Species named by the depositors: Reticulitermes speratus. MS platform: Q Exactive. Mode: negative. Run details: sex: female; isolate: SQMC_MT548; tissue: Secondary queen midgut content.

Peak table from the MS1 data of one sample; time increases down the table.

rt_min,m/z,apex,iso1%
32.91,539.823,2.0e4,-
32.91,774.576,1.8e4,-
32.91,537.345,1.5e4,-
32.95,344.877,2.7e4,-
32.95,457.238,2.7e4,-
32.95,409.867,2.6e4,-
32.95,348.984,2.6e4,-
32.95,491.340,1.8e4,-
32.95,771.592,1.5e4,-
32.95,455.239,1.3e4,-
32.98,772.452,3.4e4,-
32.98,278.987,1.7e4,-
32.98,492.805,1.4e4,-
33.01,503.334,3.6e4,-
33.01,749.581,3.0e4,69
33.01,762.584,2.8e4,42
33.01,354.861,1.7e4,-
33.01,300.902,1.5e4,-
33.01,264.874,1.4e4,-
33.01,292.987,1.4e4,-
33.01,281.003,1.3e4,-
33.05,792.530,3.1e4,-
33.05,932.515,2.2e4,-
33.05,938.533,2.0e4,-
33.05,254.926,1.6e4,-
33.05,459.332,1.6e4,-
33.09,264.030,3.3e4,-
33.09,307.890,2.6e4,-
33.09,557.833,2.2e4,-
33.09,261.851,2.2e4,-
33.09,266.968,2.0e4,-
33.09,237.930,1.5e4,-
33.09,344.978,1.3e4,-
33.13,295.905,1.5e4,-
33.16,384.863,1.4e4,-
33.16,378.981,1.4e4,-
33.16,243.946,1.3e4,-
33.19,685.528,3.6e4,-
33.19,740.522,2.4e4,-
33.19,308.960,2.2e4,-
33.19,761.516,1.8e4,-
33.19,858.547,1.6e4,-
33.19,400.858,1.5e4,-
33.23,437.989,1.5e4,-
33.27,556.493,3.6e4,-
33.27,854.517,1.7e4,-
33.30,870.485,1.4e4,-
33.34,397.368,2.6e4,-
33.37,798.469,3.5e4,-
33.37,425.841,2.9e4,-
33.37,686.531,2.0e4,-
33.37,453.820,1.4e4,-
33.41,872.600,3.8e4,-
33.41,996.496,3.3e4,-
33.41,902.507,3.2e4,-
33.41,1042.496,2.6e4,-
33.41,646.536,2.0e4,-
33.41,336.930,1.7e4,-
33.41,343.045,1.6e4,-
33.45,854.587,2.3e4,-
33.49,617.499,3.4e4,-
33.49,810.528,2.1e4,65
33.56,335.891,3.8e4,-
33.56,332.870,1.5e4,-
33.59,343.124,1.4e4,-
33.62,568.493,2.3e4,-
33.62,346.055,2.1e4,-
33.66,849.548,1.6e4,-
33.66,592.835,1.6e4,-
33.66,799.473,1.5e4,-
33.69,227.894,1.5e4,-
33.69,496.825,1.4e4,-
33.69,384.863,1.3e4,-
33.73,552.498,3.2e4,-
33.73,682.466,1.7e4,-
33.73,427.856,1.6e4,-
33.73,424.817,1.5e4,-
33.73,327.877,1.3e4,-
33.73,434.892,1.3e4,-
33.76,615.494,2.5e4,-
33.76,832.510,2.4e4,-
33.76,841.567,2.2e4,-
33.76,857.542,1.4e4,-
33.76,521.810,1.3e4,-
33.76,858.546,1.3e4,-
33.76,568.831,1.3e4,-
33.79,848.483,1.8e4,-
33.79,354.861,1.3e4,-
33.87,508.872,1.8e4,-
33.87,268.007,1.7e4,-
33.87,487.810,1.5e4,-
33.87,448.830,1.5e4,-
33.90,562.813,1.9e4,-
33.94,225.960,3.6e4,-
33.94,557.832,2.6e4,-
33.94,480.989,2.4e4,-
33.94,333.894,1.3e4,-
33.97,320.952,2.6e4,-
33.97,1015.411,2.5e4,-
33.97,860.478,2.4e4,-
